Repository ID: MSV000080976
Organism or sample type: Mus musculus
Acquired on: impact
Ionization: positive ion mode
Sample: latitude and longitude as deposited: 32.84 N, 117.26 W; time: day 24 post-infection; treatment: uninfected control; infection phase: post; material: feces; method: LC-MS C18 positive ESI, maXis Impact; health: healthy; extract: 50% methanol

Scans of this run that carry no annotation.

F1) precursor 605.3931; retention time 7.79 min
top [over 50%] | 605.3898
mid [4 to 15%] | 165.0961
low [up to 4%] | 103.0455 / 117.0961 / 175.1380 / 233.1785 / 375.2059 / 491.2799 / 549.3296 / 576.3892

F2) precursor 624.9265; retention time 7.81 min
top [over 50%] | 622.0306
high [15 to 50%] | 117.0964 / 598.4050 / 598.9001 / 621.4125
mid [4 to 15%] | 103.0450 / 233.1818 / 477.2646 / 593.3514 / 623.0397

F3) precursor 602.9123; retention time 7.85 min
top [over 50%] | 103.0449 / 117.0981 / 165.0990 / 175.1377 / 375.2032 / 433.2433 / 549.3273 / 576.3918 / 576.8850 / 599.4010

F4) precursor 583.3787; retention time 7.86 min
top [over 50%] | 583.3772
mid [4 to 15%] | 554.3749
low [up to 4%] | 117.0977 / 175.1368 / 331.1819 / 389.2215 / 447.2627 / 505.3041 / 554.8752 / 563.3484

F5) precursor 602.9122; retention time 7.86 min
top [over 50%] | 103.0466 / 117.0976 / 165.0951 / 214.0528 / 375.2016 / 433.2346 / 434.2502 / 599.3966 / 599.9047 / 601.3641

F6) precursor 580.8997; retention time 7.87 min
top [over 50%] | 117.0972 / 175.1393 / 447.2575 / 554.3770
high [15 to 50%] | 233.1793 / 331.1751 / 339.2922 / 389.2151 / 505.3011 / 554.8713

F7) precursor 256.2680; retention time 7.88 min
top [over 50%] | 256.2673
mid [4 to 15%] | 88.0820 / 102.0972 / 116.1125
low [up to 4%] | 130.1271 / 252.9517

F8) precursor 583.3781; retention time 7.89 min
top [over 50%] | 583.3764
mid [4 to 15%] | 554.3759
low [up to 4%] | 117.0605 / 117.0968 / 175.1376 / 389.2544 / 447.2597 / 505.2986 / 554.8754 / 555.3809

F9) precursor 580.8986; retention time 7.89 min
top [over 50%] | 117.0969 / 554.3757 / 554.8776
high [15 to 50%] | 175.1395 / 313.2037 / 339.2917 / 389.2156 / 447.2592 / 505.2990 / 563.3418

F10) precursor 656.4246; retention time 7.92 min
top [over 50%] | 656.4240
mid [4 to 15%] | 117.0960 / 131.0754 / 175.1392 / 620.4152
low [up to 4%] | 103.0812 / 389.2524 / 620.9124 / 621.4238 / 627.4174

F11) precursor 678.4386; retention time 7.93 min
top [over 50%] | 678.4365
mid [4 to 15%] | 117.0965 / 175.1383
low [up to 4%] | 103.0455 / 131.0751 / 157.1114 / 233.1782 / 389.2560 / 642.4269 / 649.4279

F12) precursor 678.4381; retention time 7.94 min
top [over 50%] | 678.4376
mid [4 to 15%] | 117.0968
low [up to 4%] | 103.0466 / 157.1078 / 175.1369 / 186.1293 / 233.1789 / 405.2137 / 521.2919 / 637.3791

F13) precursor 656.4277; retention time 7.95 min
top [over 50%] | 656.4246
mid [4 to 15%] | 117.0970
low [up to 4%] | 103.0460 / 175.1380 / 361.1859 / 389.2525 / 593.3566 / 620.4160 / 627.9294 / 651.3981

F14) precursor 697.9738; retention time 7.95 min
top [over 50%] | 117.0971 / 175.1377 / 694.4628 / 694.9651
high [15 to 50%] | 103.0450 / 115.0809 / 157.1273 / 186.1296 / 623.3672 / 681.4004

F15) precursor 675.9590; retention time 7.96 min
top [over 50%] | 117.0962 / 175.1389
high [15 to 50%] | 108.0921 / 233.1796 / 347.1692 / 389.2550 / 405.2111 / 579.3376 / 672.4442 / 672.9424

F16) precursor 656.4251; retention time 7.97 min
top [over 50%] | 656.4248
mid [4 to 15%] | 117.0975
low [up to 4%] | 175.1382 / 233.1795 / 361.1884 / 477.2713 / 535.3133 / 627.4213 / 627.9282 / 651.3951

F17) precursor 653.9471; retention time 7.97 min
top [over 50%] | 117.0966 / 175.1387
high [15 to 50%] | 103.0439 / 157.1293 / 233.1804 / 361.1858 / 389.2538 / 477.2699 / 593.3515 / 627.4240

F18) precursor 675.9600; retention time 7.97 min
top [over 50%] | 117.0973 / 175.1374 / 672.4542
high [15 to 50%] | 103.0454 / 157.1092 / 157.1275 / 405.2119 / 521.2938 / 579.3356 / 637.3762

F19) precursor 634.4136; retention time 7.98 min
top [over 50%] | 634.4113
mid [4 to 15%] | 117.0967
low [up to 4%] | 87.0514 / 175.1382 / 233.1782 / 375.2004 / 491.2840 / 598.4003 / 605.4130 / 607.3736

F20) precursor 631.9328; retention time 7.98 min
top [over 50%] | 117.0968 / 175.1384
high [15 to 50%] | 87.0503 / 103.0464 / 108.0912 / 233.1817 / 433.2434 / 605.4088 / 605.9143 / 607.3629

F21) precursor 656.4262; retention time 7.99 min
top [over 50%] | 656.4254
mid [4 to 15%] | 117.0965
low [up to 4%] | 103.0458 / 175.1388 / 186.1300 / 361.1867 / 419.2283 / 477.2697 / 593.3540 / 651.3948

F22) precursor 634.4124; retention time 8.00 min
top [over 50%] | 634.4113
low [up to 4%] | 103.0454 / 117.0973 / 175.1391 / 375.2009 / 389.2531 / 433.2439 / 491.2849 / 605.4101 / 607.3685

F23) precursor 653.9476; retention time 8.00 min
top [over 50%] | 117.0959 / 175.1387 / 627.4224 / 650.4396 / 651.3998
high [15 to 50%] | 233.1787 / 389.2558 / 419.2307 / 477.2690 / 593.3510

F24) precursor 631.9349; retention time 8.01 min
top [over 50%] | 117.0971 / 175.1390
high [15 to 50%] | 103.0452 / 233.1794 / 313.2025 / 375.2005 / 433.2433 / 491.2835 / 549.3245 / 607.3713

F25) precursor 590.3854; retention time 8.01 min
top [over 50%] | 590.3847
high [15 to 50%] | 554.3755 / 554.8798
mid [4 to 15%] | 131.0766 / 555.3757
low [up to 4%] | 117.0966 / 175.1369 / 389.2501 / 403.2309 / 447.2934

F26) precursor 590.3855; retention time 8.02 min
top [over 50%] | 590.3862
high [15 to 50%] | 554.3763 / 554.8756
mid [4 to 15%] | 117.0969 / 131.0760 / 555.3739
low [up to 4%] | 175.1381 / 233.1821 / 389.2560 / 447.2957

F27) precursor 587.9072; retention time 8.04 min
top [over 50%] | 554.3741 / 554.8778
high [15 to 50%] | 117.0971 / 131.0763 / 175.1399 / 389.2537 / 555.3889
mid [4 to 15%] | 403.2344 / 461.2741 / 584.8850

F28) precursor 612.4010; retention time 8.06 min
top [over 50%] | 612.3981
mid [4 to 15%] | 117.0974
low [up to 4%] | 99.0863 / 175.1374 / 389.2186 / 447.2565 / 447.2962 / 563.3334 / 583.3934 / 583.8904

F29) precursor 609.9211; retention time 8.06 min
top [over 50%] | 117.0968 / 175.1400 / 583.3973
high [15 to 50%] | 186.1280 / 331.1751 / 389.2216 / 447.2536 / 505.2947 / 583.8920 / 607.4015

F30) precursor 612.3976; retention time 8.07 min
top [over 50%] | 612.3989
mid [4 to 15%] | 583.3955
low [up to 4%] | 117.0973 / 175.1381 / 313.2007 / 389.2201 / 389.2509 / 447.2598 / 563.3453 / 583.8988

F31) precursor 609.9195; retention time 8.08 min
top [over 50%] | 117.0973 / 175.1376 / 447.2592 / 583.3954 / 583.8953
high [15 to 50%] | 108.0922 / 233.1770 / 313.1996 / 389.2529 / 563.3391

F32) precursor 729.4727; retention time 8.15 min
top [over 50%] | 729.4719
mid [4 to 15%] | 117.0969 / 175.1376
low [up to 4%] | 157.1095 / 157.1265 / 233.1793 / 389.2513 / 449.2412 / 623.3622 / 681.4063

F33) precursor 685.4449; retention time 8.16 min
top [over 50%] | 685.4448
mid [4 to 15%] | 117.0967 / 175.1385
low [up to 4%] | 103.0452 / 233.1790 / 389.2570 / 419.2263 / 535.3109 / 593.3501 / 651.3941

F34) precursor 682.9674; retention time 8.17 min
top [over 50%] | 117.0969 / 175.1379
high [15 to 50%] | 103.0450 / 157.1276 / 186.1298 / 389.2592 / 419.2281 / 477.2683 / 593.3524 / 651.3941

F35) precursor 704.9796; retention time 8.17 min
top [over 50%] | 117.0967 / 175.1373 / 233.1788 / 701.4711
high [15 to 50%] | 99.0870 / 103.0447 / 157.1103 / 579.3396 / 637.3765 / 695.4196

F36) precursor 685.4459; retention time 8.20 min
top [over 50%] | 685.4460
mid [4 to 15%] | 117.0970 / 175.1377
low [up to 4%] | 157.1093 / 186.1289 / 389.2547 / 419.2269 / 477.2668 / 593.3521 / 651.3970

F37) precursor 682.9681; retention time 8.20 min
top [over 50%] | 117.0974 / 175.1380
high [15 to 50%] | 99.0876 / 157.1283 / 205.1120 / 419.2295 / 535.3093 / 593.3536 / 651.3948 / 679.4536

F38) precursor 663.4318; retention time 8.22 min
top [over 50%] | 663.4327
low [up to 4%] | 103.0453 / 117.0970 / 175.1395 / 375.2043 / 389.2557 / 433.2421 / 491.2841 / 549.3248 / 607.3674

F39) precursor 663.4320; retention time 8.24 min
top [over 50%] | 663.4325
low [up to 4%] | 117.0965 / 175.1388 / 233.1790 / 375.2029 / 389.2546 / 433.2403 / 491.2857 / 607.3662 / 634.4353

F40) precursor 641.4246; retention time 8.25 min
top [over 50%] | 641.4201
mid [4 to 15%] | 117.0968
low [up to 4%] | 175.1382 / 233.1797 / 389.2203 / 447.2604 / 505.2978 / 563.3441 / 612.4140 / 612.9198

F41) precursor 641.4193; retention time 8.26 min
top [over 50%] | 641.4190
mid [4 to 15%] | 117.0967 / 612.4174
low [up to 4%] | 175.1373 / 331.1757 / 389.2179 / 389.2560 / 447.2677 / 612.9186 / 621.3825

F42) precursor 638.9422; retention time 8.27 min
top [over 50%] | 117.0977 / 175.1374 / 612.4129 / 612.9214
high [15 to 50%] | 157.1111 / 389.2178 / 505.2980 / 563.3420 / 621.3800 / 635.4298

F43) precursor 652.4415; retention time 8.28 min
top [over 50%] | 117.0967 / 175.1381 / 649.4016 / 650.0832 / 650.4136
high [15 to 50%] | 433.2445 / 549.3288 / 607.3729 / 648.9083 / 649.9086

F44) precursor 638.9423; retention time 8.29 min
top [over 50%] | 117.0968 / 175.1381 / 389.2180 / 612.4185 / 612.9185
high [15 to 50%] | 117.0610 / 389.2515 / 447.2575 / 505.2997 / 563.3479

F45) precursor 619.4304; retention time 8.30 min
top [over 50%] | 108.0927 / 117.0973 / 157.1270 / 175.1398 / 485.3648 / 540.0035 / 583.3959
high [15 to 50%] | 131.0770 / 558.0100 / 584.4073

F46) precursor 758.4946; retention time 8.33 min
top [over 50%] | 758.4925
mid [4 to 15%] | 117.0969 / 175.1379
low [up to 4%] | 186.1287 / 389.2545 / 447.2956 / 565.3192 / 623.3606 / 681.4094 / 739.4556

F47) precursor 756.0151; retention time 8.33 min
top [over 50%] | 117.0973 / 175.1374
high [15 to 50%] | 99.0876 / 157.1073 / 186.1307 / 233.1804 / 565.3204 / 681.4050 / 752.5053 / 753.0090

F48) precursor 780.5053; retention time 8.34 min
top [over 50%] | 780.5056
mid [4 to 15%] | 99.0865 / 103.0463 / 117.0972 / 175.1384 / 389.2539 / 667.3830 / 725.4247
low [up to 4%] | 233.1780 / 609.3464

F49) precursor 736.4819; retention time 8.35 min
top [over 50%] | 736.4796
mid [4 to 15%] | 117.0971 / 175.1376 / 389.2553
low [up to 4%] | 157.1076 / 186.1288 / 233.1796 / 313.2032 / 447.2967 / 695.4169

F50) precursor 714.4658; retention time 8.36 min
top [over 50%] | 714.4665
mid [4 to 15%] | 117.0967 / 175.1381
low [up to 4%] | 186.1296 / 233.1790 / 389.2535 / 419.2285 / 593.3473 / 651.3938 / 709.4366

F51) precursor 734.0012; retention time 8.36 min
top [over 50%] | 117.0973 / 175.1383 / 233.1787
high [15 to 50%] | 103.0438 / 186.1305 / 389.2539 / 447.2946 / 579.3391 / 637.3773 / 730.4821

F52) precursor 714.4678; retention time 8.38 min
top [over 50%] | 714.4662
mid [4 to 15%] | 117.0974 / 175.1385
low [up to 4%] | 233.1786 / 361.1862 / 389.2494 / 419.2283 / 477.2680 / 651.3911 / 709.4333

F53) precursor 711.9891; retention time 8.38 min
top [over 50%] | 117.0973 / 175.1380
high [15 to 50%] | 99.0858 / 233.1790 / 419.2317 / 447.2939 / 535.3124 / 593.3591 / 651.3938 / 709.4388

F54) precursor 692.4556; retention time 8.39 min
top [over 50%] | 692.4524
mid [4 to 15%] | 117.0968
low [up to 4%] | 175.1380 / 233.1792 / 375.2020 / 433.2451 / 491.2868 / 549.3226 / 607.3691 / 665.4052

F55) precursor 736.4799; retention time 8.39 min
top [over 50%] | 736.4781
mid [4 to 15%] | 117.0961 / 175.1384 / 186.1294 / 233.1783 / 389.2550 / 447.2942 / 695.4198
low [up to 4%] | 115.0818 / 505.3359

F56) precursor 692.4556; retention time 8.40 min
top [over 50%] | 692.4536
mid [4 to 15%] | 117.0967 / 175.1383
low [up to 4%] | 103.0444 / 157.1085 / 186.1291 / 389.2537 / 433.2441 / 491.2823 / 607.3665

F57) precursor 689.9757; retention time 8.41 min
top [over 50%] | 117.0966 / 175.1389 / 233.1784 / 433.2446 / 607.3678
high [15 to 50%] | 99.0871 / 157.1267 / 186.1298 / 491.2856 / 665.4107

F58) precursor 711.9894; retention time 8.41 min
top [over 50%] | 117.0967 / 175.1375 / 708.7928 / 709.1305 / 709.4522
high [15 to 50%] | 99.0869 / 103.0457 / 389.2542 / 477.2695 / 708.4834

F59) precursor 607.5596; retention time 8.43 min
top [over 50%] | 369.3550
high [15 to 50%] | 370.3585
mid [4 to 15%] | 149.1382 / 189.1693 / 203.1838 / 205.1988 / 217.1996 / 243.2154 / 257.2312 / 285.2628

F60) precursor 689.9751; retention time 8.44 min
top [over 50%] | 117.0963 / 175.1387
high [15 to 50%] | 103.0440 / 157.1284 / 233.1804 / 375.2052 / 433.2442 / 549.3269 / 665.4164 / 686.4684

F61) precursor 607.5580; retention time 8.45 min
top [over 50%] | 369.3552
high [15 to 50%] | 149.1386 / 189.1688 / 285.2619 / 370.3583
mid [4 to 15%] | 135.1223 / 163.1538 / 203.1834 / 205.2006 / 257.2308

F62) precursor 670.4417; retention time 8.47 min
top [over 50%] | 670.4409
mid [4 to 15%] | 117.0969
low [up to 4%] | 117.0594 / 175.1389 / 233.1800 / 389.2191 / 389.2546 / 447.2898 / 505.3009 / 641.4368

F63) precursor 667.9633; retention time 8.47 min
top [over 50%] | 117.0968 / 175.1378 / 641.4403 / 664.7620 / 665.1006
high [15 to 50%] | 389.2201 / 389.2514 / 563.3424 / 641.9414 / 665.4409

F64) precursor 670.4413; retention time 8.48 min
top [over 50%] | 670.4410
mid [4 to 15%] | 117.0968 / 641.4357
low [up to 4%] | 117.0608 / 175.1372 / 389.2544 / 447.2596 / 447.2908 / 563.3460 / 641.9427

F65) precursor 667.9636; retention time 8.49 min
top [over 50%] | 117.0973 / 175.1395 / 664.7665 / 665.1006 / 665.4343
high [15 to 50%] | 117.0604 / 186.1289 / 447.2598 / 505.3068 / 641.4402

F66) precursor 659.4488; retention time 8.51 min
top [over 50%] | 117.0975 / 175.1388 / 447.2581
high [15 to 50%] | 115.0824 / 117.0608 / 233.1810 / 389.2532 / 447.2917 / 505.3021 / 563.3395

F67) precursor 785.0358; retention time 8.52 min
top [over 50%] | 117.0971 / 175.1375 / 233.1788
high [15 to 50%] | 115.0814 / 157.1270 / 389.2511 / 447.2965 / 623.3660 / 681.4059 / 781.5288

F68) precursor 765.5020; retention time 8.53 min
top [over 50%] | 765.4995
mid [4 to 15%] | 117.0970 / 175.1385
low [up to 4%] | 157.1098 / 186.1288 / 389.2550 / 579.3353 / 637.3795 / 695.4215 / 753.4653

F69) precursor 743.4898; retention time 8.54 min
top [over 50%] | 743.4875
mid [4 to 15%] | 117.0971 / 175.1387 / 233.1783 / 389.2537 / 447.2948 / 709.4362
low [up to 4%] | 186.1291 / 477.2688 / 505.3407

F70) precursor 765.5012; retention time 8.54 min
top [over 50%] | 765.5007
mid [4 to 15%] | 117.0972 / 157.1092 / 175.1386 / 186.1291 / 389.2512
low [up to 4%] | 233.1806 / 447.2960 / 695.4187 / 753.4598

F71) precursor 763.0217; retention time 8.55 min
top [over 50%] | 117.0963 / 175.1374
high [15 to 50%] | 103.0453 / 186.1275 / 233.1794 / 389.2556 / 637.3763 / 695.4200 / 753.4664 / 759.5090

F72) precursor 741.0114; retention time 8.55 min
top [over 50%] | 117.0971 / 175.1382 / 233.1790
high [15 to 50%] | 157.1095 / 157.1270 / 186.1282 / 389.2532 / 447.2960 / 593.3519 / 737.4928

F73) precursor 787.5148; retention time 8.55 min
top [over 50%] | 787.5141
mid [4 to 15%] | 99.0867 / 117.0971 / 157.1257 / 175.1387 / 186.1296 / 233.1793 / 389.2521 / 447.2935 / 739.4447

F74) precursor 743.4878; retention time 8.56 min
top [over 50%] | 743.4874
mid [4 to 15%] | 117.0970 / 175.1377 / 389.2534
low [up to 4%] | 99.0872 / 103.0450 / 233.1785 / 447.2959 / 477.2689 / 709.4382

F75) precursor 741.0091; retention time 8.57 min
top [over 50%] | 117.0966 / 175.1383 / 233.1792
high [15 to 50%] | 99.0863 / 103.0441 / 186.1296 / 389.2525 / 593.3536 / 709.4397 / 737.4982

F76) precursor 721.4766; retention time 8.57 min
top [over 50%] | 721.4736
mid [4 to 15%] | 117.0972 / 175.1384
low [up to 4%] | 103.0462 / 186.1292 / 233.1780 / 389.2537 / 433.2458 / 447.2951 / 491.2865

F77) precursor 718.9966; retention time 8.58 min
top [over 50%] | 117.0968 / 175.1381
high [15 to 50%] | 103.0443 / 115.0814 / 157.1267 / 186.1302 / 233.1792 / 389.2542 / 447.2981 / 491.2862

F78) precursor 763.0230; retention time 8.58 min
top [over 50%] | 117.0970 / 175.1379 / 759.5151
high [15 to 50%] | 157.1088 / 186.1310 / 233.1796 / 447.2943 / 759.0139 / 760.0150 / 760.5195

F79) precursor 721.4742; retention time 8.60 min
top [over 50%] | 721.4738
mid [4 to 15%] | 117.0967
low [up to 4%] | 175.1382 / 186.1295 / 389.2553 / 433.2404 / 447.2955 / 549.3287 / 607.3678 / 665.4064

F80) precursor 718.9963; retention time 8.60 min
top [over 50%] | 117.0965 / 175.1378 / 447.2930
high [15 to 50%] | 103.0450 / 157.1276 / 233.1802 / 389.2543 / 491.2874 / 505.3377 / 549.3254

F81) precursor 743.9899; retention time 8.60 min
top [over 50%] | 743.9880
mid [4 to 15%] | 117.0962 / 157.1275 / 175.1369 / 186.1292 / 233.1788 / 389.2530 / 447.2955 / 505.3367 / 593.3562

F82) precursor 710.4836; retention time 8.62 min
top [over 50%] | 87.0504 / 99.0872 / 103.0447 / 115.0815 / 117.0964 / 133.0929 / 157.1289 / 175.1389 / 375.2018 / 707.4818

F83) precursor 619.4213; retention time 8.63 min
top [over 50%] | 117.0965 / 157.1268 / 175.1378 / 331.2121 / 447.2952 / 505.3375
high [15 to 50%] | 115.0798 / 133.0910 / 389.2547 / 539.3054

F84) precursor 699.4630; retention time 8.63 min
top [over 50%] | 699.4603
mid [4 to 15%] | 117.0970 / 175.1377
low [up to 4%] | 117.0621 / 144.0836 / 233.1797 / 389.2164 / 447.2552 / 447.2921 / 679.4244

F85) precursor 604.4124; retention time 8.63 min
top [over 50%] | 117.0958 / 175.1388 / 369.3553 / 389.2526
high [15 to 50%] | 87.0510 / 157.1273 / 437.2343 / 495.2815 / 505.3386 / 553.3237

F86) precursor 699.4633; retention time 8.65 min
top [over 50%] | 699.4617
mid [4 to 15%] | 117.0972 / 175.1371
low [up to 4%] | 233.1801 / 389.2208 / 389.2532 / 447.2606 / 447.2964 / 505.2968 / 621.3900

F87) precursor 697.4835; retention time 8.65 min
top [over 50%] | 117.0971 / 175.1383
high [15 to 50%] | 115.0819 / 117.0602 / 233.1809 / 389.2513 / 447.2980 / 563.3438 / 670.4612 / 679.4310

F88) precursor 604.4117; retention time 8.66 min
top [over 50%] | 117.0964 / 389.2516 / 447.2951 / 505.3350
high [15 to 50%] | 133.0917 / 175.1375 / 331.2159 / 437.2388 / 553.3168 / 563.3800

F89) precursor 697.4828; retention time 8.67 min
top [over 50%] | 117.0966 / 175.1380
high [15 to 50%] | 115.0813 / 389.2502 / 447.2588 / 447.2954 / 563.3386 / 621.3804 / 670.4615 / 679.4280

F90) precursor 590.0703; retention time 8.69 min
top [over 50%] | 117.0962 / 175.1371 / 389.2517 / 393.2156 / 447.2946 / 505.3371 / 509.2948 / 567.3406
high [15 to 50%] | 313.2038 / 587.5509

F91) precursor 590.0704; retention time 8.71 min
top [over 50%] | 117.0969 / 133.0912 / 175.1387 / 389.2561 / 393.2148 / 447.2943 / 505.3373 / 563.3793 / 567.3417
high [15 to 50%] | 331.2114

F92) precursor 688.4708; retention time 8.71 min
top [over 50%] | 117.0968 / 175.1371 / 389.2205 / 447.2942 / 505.2972 / 684.7795 / 685.1161 / 685.4517
high [15 to 50%] | 389.2527 / 433.2773

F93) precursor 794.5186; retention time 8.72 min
top [over 50%] | 794.5214
mid [4 to 15%] | 117.0974 / 157.1277 / 175.1375 / 186.1285 / 233.1791 / 447.2954
low [up to 4%] | 521.2982 / 695.4163 / 753.4633

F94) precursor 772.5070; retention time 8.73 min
top [over 50%] | 772.5079
mid [4 to 15%] | 117.0968 / 175.1379
low [up to 4%] | 186.1295 / 233.1785 / 389.2538 / 447.2937 / 535.3129 / 651.3942 / 709.4372

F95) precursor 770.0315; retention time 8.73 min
top [over 50%] | 117.0970 / 175.1386 / 233.1784 / 767.4757
high [15 to 50%] | 115.0812 / 157.1095 / 157.1275 / 186.1291 / 389.2550 / 447.2946

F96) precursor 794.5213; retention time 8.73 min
top [over 50%] | 794.5213
mid [4 to 15%] | 117.0971 / 157.1275 / 175.1379 / 186.1286 / 447.2963
low [up to 4%] | 99.0866 / 233.1797 / 389.2514 / 695.4207

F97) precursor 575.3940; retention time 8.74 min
top [over 50%] | 117.0966 / 389.2540 / 447.2823 / 505.3350 / 563.3763
high [15 to 50%] | 87.0517 / 233.1792 / 313.2043 / 331.2097 / 349.1882

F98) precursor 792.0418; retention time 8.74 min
top [over 50%] | 117.0968 / 157.1286 / 175.1382 / 788.5311
high [15 to 50%] | 87.0499 / 99.0863 / 233.1763 / 389.2547 / 447.2962 / 505.3367

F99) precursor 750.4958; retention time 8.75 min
top [over 50%] | 750.4942
mid [4 to 15%] | 117.0963 / 175.1379 / 389.2525 / 747.4843 / 747.8196
low [up to 4%] | 447.2966 / 607.3684 / 665.4095 / 748.1567

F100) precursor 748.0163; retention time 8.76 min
top [over 50%] | 117.0968 / 175.1380 / 744.8480 / 745.1813 / 745.5156
high [15 to 50%] | 233.1781 / 389.2536 / 447.2946 / 723.4464 / 745.8470

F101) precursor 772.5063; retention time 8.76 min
top [over 50%] | 772.5067
mid [4 to 15%] | 117.0968 / 175.1379
low [up to 4%] | 157.1080 / 157.1276 / 186.1289 / 389.2559 / 447.2941 / 651.3874 / 709.4340

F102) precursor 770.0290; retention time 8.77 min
top [over 50%] | 99.0858 / 117.0970 / 157.1279 / 175.1378 / 233.1788 / 389.2531 / 766.5154
high [15 to 50%] | 186.1303 / 593.3507 / 709.4340

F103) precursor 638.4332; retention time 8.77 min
top [over 50%] | 117.0969 / 133.0913 / 175.1393
high [15 to 50%] | 99.0878 / 177.1166 / 233.1805 / 389.2504 / 393.2179 / 505.3343 / 563.3785

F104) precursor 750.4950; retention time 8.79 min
top [over 50%] | 750.4944
mid [4 to 15%] | 117.0964 / 175.1388 / 389.2526 / 747.4837 / 747.8232 / 748.1562
low [up to 4%] | 157.1274 / 186.1296 / 447.2962

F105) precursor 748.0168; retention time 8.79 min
top [over 50%] | 744.8471 / 745.1797 / 745.5163
high [15 to 50%] | 103.0452 / 117.0968 / 157.1278 / 175.1374 / 389.2518 / 447.2927 / 745.8497

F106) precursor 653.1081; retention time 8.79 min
top [over 50%] | 117.0970 / 175.1393 / 389.2539 / 447.2940 / 505.3358
high [15 to 50%] | 99.0870 / 233.1779 / 563.3773 / 583.3299 / 621.4204

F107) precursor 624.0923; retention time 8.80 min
top [over 50%] | 622.0313
high [15 to 50%] | 115.0797 / 117.0967 / 133.0909 / 175.1382 / 177.1177 / 389.2524 / 447.2916
mid [4 to 15%] | 87.0482 / 611.3636

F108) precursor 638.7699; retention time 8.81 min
top [over 50%] | 117.0961 / 133.0914 / 175.1387 / 389.2544 / 447.2960 / 481.2635 / 505.3344
high [15 to 50%] | 157.1284 / 233.1818 / 563.3801

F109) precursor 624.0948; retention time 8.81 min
top [over 50%] | 622.0310
high [15 to 50%] | 99.0873 / 117.0969 / 133.0916 / 175.1399 / 389.2540 / 437.2395 / 447.2957 / 505.3381 / 621.4214

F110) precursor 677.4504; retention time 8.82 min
top [over 50%] | 677.4486
high [15 to 50%] | 175.1370 / 641.4359 / 641.9395
mid [4 to 15%] | 117.0966 / 447.2911 / 505.3330 / 519.3231 / 642.4382 / 660.7536

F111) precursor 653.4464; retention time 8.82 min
top [over 50%] | 117.0974 / 175.1386 / 389.2528 / 447.2970 / 563.3760 / 650.0899 / 650.4269
high [15 to 50%] | 115.0811 / 133.0910 / 233.1781

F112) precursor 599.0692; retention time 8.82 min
top [over 50%] | 596.0597 / 596.3948 / 596.7266
high [15 to 50%] | 117.0965 / 389.2557 / 447.2951 / 505.3361 / 597.0620
mid [4 to 15%] | 175.1394 / 563.3881

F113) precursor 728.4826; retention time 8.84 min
top [over 50%] | 728.4821
mid [4 to 15%] | 117.0963 / 389.2534 / 447.2910
low [up to 4%] | 175.1372 / 389.2188 / 447.2621 / 505.3037 / 563.3452 / 621.3860

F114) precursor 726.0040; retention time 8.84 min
top [over 50%] | 117.0973 / 175.1375
high [15 to 50%] | 117.0607 / 157.1257 / 233.1785 / 389.2169 / 389.2509 / 447.2958 / 563.3403 / 621.3864

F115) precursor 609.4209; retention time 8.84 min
top [over 50%] | 117.0973 / 175.1385 / 389.2539 / 447.2946 / 505.3380
high [15 to 50%] | 133.0915 / 371.2393 / 393.2122 / 429.2851 / 563.3798

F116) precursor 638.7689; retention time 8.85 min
top [over 50%] | 117.0972 / 133.0913 / 175.1378 / 233.1792 / 331.2135 / 389.2558 / 447.2940 / 505.3368 / 635.4098 / 635.7437

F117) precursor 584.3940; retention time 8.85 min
top [over 50%] | 581.3823 / 581.7200 / 582.3739
high [15 to 50%] | 117.0965 / 175.1375 / 389.2524 / 447.2947 / 505.3418 / 582.0497 / 582.8682

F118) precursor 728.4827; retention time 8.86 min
top [over 50%] | 728.4829
mid [4 to 15%] | 117.0971 / 175.1387
low [up to 4%] | 233.1780 / 389.2538 / 447.2611 / 447.2966 / 505.3348 / 563.3520 / 621.3867
